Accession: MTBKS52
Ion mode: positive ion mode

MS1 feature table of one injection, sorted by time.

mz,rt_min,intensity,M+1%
531.298,7.88,4.4e1,-
283.241,7.89,3.6e1,-
153.987,7.89,7.1e0,-
124.956,7.89,5.5e0,-
257.227,7.90,3.0e1,-
551.320,7.90,1.9e1,-
513.300,7.90,1.8e1,-
640.246,7.91,1.8e1,-
117.942,7.91,1.0e1,-
607.322,7.92,2.3e1,-
115.970,7.92,1.6e1,-
139.960,7.92,8.1e0,-
531.305,7.93,4.2e1,-
100.509,7.93,1.8e1,-
110.521,7.94,6.4e0,-
169.982,7.95,1.9e1,-
139.993,7.95,1.8e1,-
547.291,7.95,1.5e1,-
641.246,7.95,1.4e1,-
149.958,7.96,8.1e0,-
165.990,7.96,7.1e0,-
639.259,7.97,3.0e1,-
158.000,7.97,1.6e1,-
532.296,7.97,1.0e1,-
171.993,8.00,1.7e1,-
112.962,8.01,1.7e1,-
130.010,8.01,1.2e1,-
529.274,8.01,7.1e0,-
111.985,8.02,2.2e1,-
101.066,8.02,6.1e0,-
640.247,8.03,1.3e1,-
680.280,8.04,1.2e1,-
101.964,8.04,4.1e0,-
156.964,8.05,1.2e1,-
114.974,8.05,1.0e1,-
547.295,8.05,9.2e0,-
142.959,8.05,5.1e0,-
111.518,8.06,1.2e1,-
241.894,8.07,1.3e1,-
182.994,8.08,2.0e1,-
576.130,8.08,4.3e0,-
169.983,8.09,1.3e1,-
115.969,8.10,2.1e1,-
117.947,8.10,1.1e1,-
153.990,8.10,6.1e0,-
113.014,8.11,9.1e0,-
130.018,8.11,8.1e0,-
114.970,8.12,1.2e1,-
102.091,8.12,6.2e0,-
449.259,8.12,6.1e0,-
115.966,8.16,1.9e1,-
137.988,8.16,8.5e0,-
149.023,8.16,7.8e0,-
158.006,8.17,2.1e1,-
159.965,8.18,1.3e1,-
112.519,8.20,1.0e1,-
165.983,8.20,7.1e0,-
111.987,8.21,2.6e1,-
126.959,8.22,8.1e0,-
228.195,8.24,2.4e1,-
303.899,8.24,1.4e1,-
144.994,8.24,8.1e0,-
111.983,8.26,2.1e1,-
117.939,8.26,8.1e0,-
110.518,8.27,6.1e0,-
100.511,8.28,1.9e1,-
130.013,8.28,6.1e0,-
147.968,8.28,5.1e0,-
169.979,8.29,1.8e1,-
139.993,8.30,2.5e1,-
115.966,8.30,1.6e1,-
154.991,8.31,1.9e1,-
112.960,8.31,1.6e1,-
111.525,8.31,1.4e1,-
149.022,8.31,6.1e0,-
102.094,8.31,4.1e0,-
145.939,8.32,1.4e1,-
156.971,8.33,1.6e1,-
114.969,8.33,8.1e0,-
111.987,8.34,2.5e1,-
182.988,8.34,1.8e1,-
165.989,8.34,6.1e0,-
169.982,8.35,2.0e1,-
159.967,8.36,1.5e1,-
303.884,8.37,1.2e1,-
102.015,8.37,8.1e0,-
337.260,8.37,5.1e0,-
171.995,8.38,1.5e1,-
115.968,8.39,2.0e1,-
101.507,8.39,6.4e0,-
158.005,8.40,1.7e1,-
111.520,8.40,1.5e1,-
176.971,8.40,6.1e0,-
112.517,8.42,9.1e0,-
143.965,8.43,1.8e1,-
184.987,8.43,1.5e1,-
243.890,8.43,7.1e0,-
102.510,8.43,4.1e0,-
101.075,8.43,4.1e0,-
145.935,8.44,1.5e1,-
165.986,8.44,6.1e0,-
131.969,8.46,6.1e0,-
124.958,8.46,5.1e0,-
764.311,8.46,5.1e0,-
140.997,8.46,1.1e1,-
101.007,8.46,5.1e0,-
102.012,8.47,6.1e0,-
163.991,8.47,5.1e0,-
115.970,8.48,1.9e1,-
130.009,8.48,8.1e0,-
112.526,8.49,9.1e0,-
102.031,8.49,5.1e0,-
111.985,8.51,2.6e1,-
258.900,8.51,1.2e1,-
113.012,8.51,7.1e0,-
112.960,8.52,1.5e1,-
176.982,8.52,7.1e0,-
117.963,8.52,7.1e0,-
124.963,8.52,5.1e0,-
169.981,8.52,2.3e1,-
112.522,8.54,8.1e0,-
110.019,8.55,2.7e1,-
114.978,8.56,1.0e1,-
156.961,8.57,9.1e0,-
100.016,8.57,6.1e0,-
102.014,8.57,4.8e0,-
711.356,8.58,5.1e0,-
113.059,8.59,1.1e1,-
115.966,8.60,2.5e1,-
171.992,8.60,1.4e1,-
130.003,8.60,7.1e0,-
102.087,8.60,5.7e0,-
241.887,8.62,2.2e1,-
109.023,8.63,4.1e0,-
111.988,8.63,3.2e1,-
102.034,8.64,6.1e0,-
127.967,8.64,5.1e0,-
169.983,8.65,1.9e1,-
100.011,8.65,7.1e0,-
337.272,8.66,4.4e0,-
139.988,8.67,2.4e1,-
100.510,8.68,2.8e1,-
117.966,8.68,9.2e0,-
171.994,8.70,1.6e1,-
111.521,8.70,1.5e1,-
159.967,8.70,1.1e1,-
303.880,8.70,7.1e0,-
536.357,8.71,4.3e0,-
184.991,8.72,1.3e1,-
236.945,8.72,8.1e0,-
140.960,8.73,8.1e0,-
114.973,8.74,1.3e1,-
102.091,8.74,5.1e0,-
259.894,8.76,5.2e0,-
112.517,8.77,8.1e0,-
131.976,8.78,5.1e0,-
139.994,8.79,2.0e1,-
113.014,8.79,9.2e0,-
145.962,8.79,6.1e0,-
137.970,8.80,5.1e0,-
111.523,8.81,1.4e1,-
127.965,8.81,5.1e0,-
139.027,8.81,5.1e0,-
101.068,8.82,4.4e0,-
449.278,8.83,9.1e0,-
130.007,8.83,8.1e0,-
111.985,8.84,2.6e1,-
145.931,8.84,1.4e1,-
110.518,8.84,6.1e0,-
201.025,8.84,5.1e0,-
142.980,8.85,4.8e0,-
126.959,8.85,9.2e0,-
124.957,8.85,7.1e0,-
147.970,8.86,7.2e0,-
114.972,8.87,9.9e0,-
115.967,8.88,2.0e1,-
241.890,8.88,1.4e1,-
100.012,8.88,8.1e0,-
144.986,8.89,6.1e0,-
154.994,8.90,1.9e1,-
201.003,8.91,5.1e0,-
141.004,8.93,6.7e0,-
110.022,8.94,3.0e1,-
171.991,8.94,1.3e1,-
113.018,8.95,1.2e1,-
145.929,8.95,9.4e0,-
144.978,8.95,4.4e0,-
139.993,8.95,2.0e1,-
112.963,8.95,1.5e1,-
126.961,8.95,5.5e0,-
288.300,8.95,5.1e0,-
116.972,8.95,5.1e0,-
145.938,8.96,1.3e1,-
111.521,8.97,1.5e1,-
114.964,8.97,6.1e0,-
139.989,8.98,2.1e1,-
241.881,8.98,1.0e1,-
388.528,8.98,5.1e0,-
115.969,8.99,1.9e1,-
102.093,9.00,8.1e0,-
486.105,9.01,3.8e1,-
425.144,9.01,2.4e1,-
427.143,9.01,1.0e1,-
790.383,9.01,4.1e1,-
221.045,9.01,6.6e0,-
369.171,9.02,2.5e1,-
112.518,9.02,1.4e1,-
490.108,9.02,7.1e0,-
791.397,9.03,2.3e1,-
827.267,9.03,1.3e1,-
486.097,9.04,4.2e1,-
795.355,9.04,2.3e1,-
467.243,9.05,3.0e1,-
369.175,9.05,2.4e1,-
288.289,9.05,1.8e1,-
147.067,9.05,1.1e1,-
385.174,9.05,8.1e0,-
488.263,9.06,2.8e1,-
241.888,9.06,2.2e1,-
405.210,9.06,2.0e1,-
114.972,9.06,1.2e1,-
117.970,9.06,9.3e0,-
126.960,9.06,9.2e0,-
115.965,9.06,1.9e1,-
127.040,9.06,5.5e0,-
167.979,9.06,5.1e0,-
487.103,9.07,2.2e1,-
258.896,9.07,1.0e1,-
193.011,9.07,6.1e0,-
389.192,9.08,3.6e1,-
460.273,9.08,5.4e0,-
389.944,9.08,5.1e0,-
100.009,9.08,4.1e0,-
475.266,9.10,2.3e1,-
111.525,9.10,1.5e1,-
235.007,9.10,1.1e1,-
790.376,9.11,2.1e1,-
385.161,9.12,7.1e0,-
281.103,9.12,2.8e1,-
154.988,9.13,2.4e1,-
425.144,9.13,1.9e1,-
487.114,9.13,1.8e1,-
114.980,9.13,8.1e0,-
222.058,9.13,7.1e0,-
185.982,9.15,5.1e0,-
142.964,9.15,4.7e0,-
157.999,9.16,1.5e1,-
112.520,9.16,1.2e1,-
110.020,9.17,3.2e1,-
467.238,9.17,1.7e1,-
184.983,9.17,1.8e1,-
137.990,9.18,6.1e0,-
410.176,9.19,2.3e1,-
139.992,9.19,2.1e1,-
471.261,9.20,7.1e0,-
109.521,9.21,4.1e0,-
115.967,9.22,2.2e1,-
440.092,9.22,9.1e0,-
129.055,9.22,7.1e0,-
433.248,9.23,2.8e1,-
156.973,9.23,1.6e1,-
159.969,9.23,1.1e1,-
281.107,9.23,2.6e1,-
113.014,9.23,1.1e1,-
147.967,9.23,7.1e0,-
111.983,9.24,2.0e1,-
147.066,9.24,8.1e0,-
119.051,9.24,7.7e0,-
486.106,9.25,3.2e1,-
275.208,9.25,1.2e1,-
153.984,9.25,8.1e0,-
404.210,9.27,3.8e1,-
419.231,9.27,2.9e1,-
100.012,9.27,8.1e0,-
137.965,9.28,7.5e0,-
111.521,9.28,1.7e1,-
130.008,9.29,9.1e0,-
117.956,9.30,1.2e1,-
112.960,9.31,1.5e1,-
169.981,9.31,1.3e1,-
101.073,9.32,5.1e0,-
110.952,9.32,5.1e0,-
158.005,9.34,1.2e1,-
121.063,9.34,5.1e0,-
140.992,9.35,9.8e0,-
288.290,9.35,9.1e0,-
112.085,9.35,5.1e0,-
113.020,9.36,9.1e0,-
156.966,9.36,9.1e0,-
143.045,9.36,4.2e0,-
111.986,9.37,2.9e1,-
154.996,9.37,2.4e1,-
182.985,9.37,2.2e1,-
169.985,9.38,1.4e1,-
110.524,9.39,8.1e0,-
139.018,9.39,5.9e0,-
304.292,9.39,1.0e1,-
102.090,9.39,6.1e0,-
171.995,9.40,1.2e1,-
184.982,9.41,2.1e1,-
154.984,9.41,1.5e1,-
149.957,9.41,8.1e0,-
139.989,9.43,2.1e1,-
114.976,9.43,1.1e1,-
111.519,9.44,1.5e1,-
100.511,9.45,2.8e1,-
115.968,9.45,1.8e1,-
417.254,9.46,6.1e0,-
109.521,9.46,4.1e0,-
257.220,9.48,5.1e0,-
236.936,9.49,1.1e1,-
110.020,9.50,3.4e1,-
143.966,9.50,1.7e1,-
149.962,9.50,1.0e1,-
102.032,9.50,7.1e0,-
323.160,9.50,6.1e0,-
112.964,9.50,1.1e1,-
254.918,9.50,5.1e0,-
112.515,9.51,8.0e0,-
159.967,9.54,1.5e1,-
165.986,9.55,7.1e0,-
101.072,9.55,7.1e0,-
126.967,9.55,5.4e0,-
142.968,9.56,8.2e0,-
115.964,9.56,2.1e1,-
113.017,9.56,1.5e1,-
102.097,9.56,5.1e0,-
114.973,9.57,8.1e0,-
194.119,9.58,6.1e0,-
169.981,9.60,2.2e1,-
147.971,9.60,5.1e0,-
154.994,9.61,1.6e1,-
112.518,9.61,1.2e1,-
139.993,9.62,2.9e1,-
140.998,9.62,1.2e1,-
158.008,9.64,1.4e1,-
167.988,9.64,5.1e0,-
316.295,9.67,5.1e0,-
184.989,9.68,1.9e1,-
112.966,9.68,1.3e1,-
176.974,9.68,6.1e0,-
102.013,9.68,5.1e0,-
111.982,9.71,2.2e1,-
111.521,9.71,2.0e1,-
153.984,9.71,9.1e0,-
110.523,9.72,4.1e0,-
125.969,9.72,6.1e0,-
115.965,9.73,2.0e1,-
113.015,9.73,1.3e1,-
174.964,9.73,4.1e0,-
101.067,9.74,6.1e0,-
102.088,9.74,4.1e0,-
100.510,9.75,2.8e1,-
275.206,9.75,1.6e1,-
184.080,9.76,7.1e0,-
186.962,9.77,4.6e1,-
183.081,9.77,3.1e1,-
145.932,9.78,1.4e1,-
184.976,9.79,1.5e1,-
100.014,9.79,1.2e1,-
102.094,9.79,6.1e0,-
112.517,9.80,1.1e1,-
101.013,9.80,6.1e0,-
109.520,9.80,4.1e0,-
154.992,9.82,1.9e1,-
387.200,9.83,1.3e1,-
114.975,9.83,1.2e1,-
124.961,9.83,6.1e0,-
111.519,9.83,1.6e1,-
113.019,9.83,1.4e1,-
223.994,9.83,4.8e0,-
139.993,9.85,2.5e1,-
126.952,9.85,4.4e0,-
139.990,9.86,2.9e1,-
159.969,9.88,1.7e1,-
112.966,9.88,9.9e0,-
387.194,9.89,7.1e0,-
102.010,9.89,6.1e0,-
154.995,9.91,1.9e1,-
460.279,9.92,1.6e1,-
158.006,9.93,1.4e1,-
112.958,9.93,1.3e1,-
114.966,9.94,8.1e0,-
241.889,9.95,2.0e1,-
101.073,9.95,4.1e0,-
143.962,9.96,2.2e1,-
102.091,9.96,4.1e0,-
183.086,9.97,1.6e1,-
119.088,9.99,5.1e0,-
114.972,10.00,8.1e0,-
101.013,10.00,5.1e0,-
102.033,10.00,5.1e0,-
112.516,10.01,1.1e1,-
184.984,10.02,2.0e1,-
258.888,10.02,1.1e1,-
159.969,10.03,1.8e1,-
183.083,10.03,1.7e1,-
156.986,10.03,1.1e1,-
154.992,10.04,2.8e1,-
113.018,10.04,1.5e1,-
